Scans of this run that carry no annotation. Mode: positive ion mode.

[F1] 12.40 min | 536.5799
mz = [536.582, 281.293, 282.279, 492.554, 254.280, 534.562, 350.115, 477.225, 467.186, 299.057, 233.027, 243.231, 289.154, 232.904, 489.804, 216.923, 475.095, 450.491, 111.090, 282.320, 367.118, 191.018, 426.796, 533.559, 254.250, 376.023, 420.907, 206.096, 272.969, 415.002, 299.315, 424.892, 245.901, 271.320, 89.058, 158.960]
intensity = [100, 28, 28, 26, 21, 20, 19, 16, 16, 16, 15, 15, 15, 15, 15, 15, 14, 14, 14, 14, 14, 13, 13, 13, 13, 13, 13, 12, 12, 12, 12, 12, 12, 12, 12, 12]

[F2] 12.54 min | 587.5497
mz = [587.548, 584.617, 216.942, 123.097, 184.986, 253.946, 80.948, 239.980, 585.522, 152.965, 132.992, 338.026, 147.018, 276.723, 520.023, 120.991, 517.772, 226.954, 162.998, 167.913, 322.979, 550.516, 230.964, 145.027, 87.975, 140.965, 293.116, 324.900, 343.213, 346.850, 125.083, 254.057, 191.062, 208.897, 216.919, 249.147]
intensity = [100, 16, 15, 14, 14, 14, 13, 13, 13, 12, 12, 12, 11, 11, 11, 11, 11, 11, 10, 10, 10, 10, 10, 9, 9, 9, 9, 9, 9, 9, 9, 9, 8, 8, 8, 8]

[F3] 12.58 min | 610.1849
mz = [355.070, 285.012, 356.071, 299.060, 239.096, 149.047, 357.067, 167.055, 418.992, 266.997, 286.007, 281.052, 358.065, 287.007, 300.065, 420.995, 221.086, 344.974, 401.987, 374.083, 492.552, 225.043, 345.970, 147.065, 282.051, 268.994, 419.041, 148.065, 359.025, 400.985, 415.034, 176.063, 222.083, 267.998, 301.059, 402.983]
intensity = [100, 54, 48, 40, 35, 30, 28, 19, 18, 17, 16, 15, 14, 14, 13, 13, 13, 12, 12, 10, 10, 9, 9, 9, 8, 8, 8, 8, 8, 7, 7, 7, 7, 7, 7, 6]

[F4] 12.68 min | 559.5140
mz = [559.517, 176.068, 102.070, 288.940, 485.015, 233.025, 283.258, 387.123, 101.074, 164.083, 485.076, 140.901, 163.997, 420.951, 136.084, 493.320, 216.923, 147.018, 184.888, 329.054, 240.929, 286.920, 296.155, 351.880, 235.963, 250.992, 516.512, 217.924, 118.022, 207.133, 541.531, 557.558, 226.945, 280.265, 353.896, 556.453]
intensity = [100, 23, 16, 15, 15, 14, 13, 13, 12, 12, 12, 12, 12, 12, 11, 11, 11, 11, 11, 11, 10, 10, 10, 10, 9, 9, 9, 9, 9, 9, 9, 9, 8, 8, 8, 8]

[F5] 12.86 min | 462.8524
mz = [226.953, 214.248, 97.103, 90.993, 125.032, 135.006, 141.059, 195.964, 176.058, 279.078, 280.115, 158.969, 209.114, 120.986, 385.182, 394.219, 242.286, 132.985, 128.956, 270.321, 287.159, 337.159, 87.978, 184.891, 184.983, 228.231, 179.070, 316.130, 444.276, 352.178, 134.019, 143.001, 162.995, 365.854, 423.279, 190.043]
intensity = [100, 95, 79, 69, 69, 64, 63, 60, 58, 58, 54, 51, 51, 50, 50, 50, 49, 47, 45, 45, 45, 45, 44, 44, 44, 44, 43, 42, 42, 41, 40, 40, 40, 39, 39, 37]

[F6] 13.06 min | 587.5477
mz = [587.546, 162.055, 90.976, 216.922, 459.323, 158.964, 256.908, 240.053, 134.018, 221.104, 249.162, 383.151, 236.897, 370.977, 459.857, 329.255, 585.577, 125.096, 176.065, 219.923, 297.270, 226.941, 374.992, 317.963, 233.049, 254.981, 382.812, 132.989, 107.970, 307.115, 569.587, 249.052, 276.966, 283.264, 162.992, 422.505]
intensity = [100, 26, 22, 21, 18, 17, 16, 15, 15, 15, 14, 14, 13, 13, 13, 13, 12, 12, 12, 12, 12, 12, 12, 12, 11, 11, 11, 11, 10, 10, 10, 10, 10, 10, 9, 9]

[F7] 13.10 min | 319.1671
mz = [319.168, 213.110, 212.103, 237.114, 279.145, 303.133, 132.081, 276.141, 134.088, 238.110, 236.082, 280.039, 260.214, 214.113, 201.109, 206.087, 203.090, 95.046, 118.068, 250.168, 290.145, 265.118, 278.134, 200.152, 211.094, 253.145, 239.112, 264.190, 261.110, 278.160]
intensity = [100, 42, 35, 23, 19, 18, 17, 17, 14, 14, 13, 13, 13, 13, 12, 12, 12, 11, 10, 10, 9, 9, 8, 8, 8, 8, 7, 7, 5, 5]

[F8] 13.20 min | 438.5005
mz = [438.500, 190.095, 337.199, 280.155, 148.012, 107.045, 184.891, 296.151, 190.123, 286.822, 196.866, 90.977, 263.953, 361.146, 255.118, 213.082, 197.067, 379.185, 185.890, 189.118, 185.218, 229.106, 286.129, 207.130, 254.141, 320.153, 355.105, 371.161, 186.908, 242.146, 271.142, 338.170, 124.087, 338.349, 216.930]
intensity = [100, 23, 16, 14, 13, 13, 13, 12, 12, 12, 12, 11, 11, 11, 11, 10, 10, 10, 10, 10, 9, 9, 9, 9, 9, 9, 9, 9, 8, 8, 8, 8, 7, 7, 5]

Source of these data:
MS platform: maXis
Run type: blank
Dataset: 3D WinCF Tubes
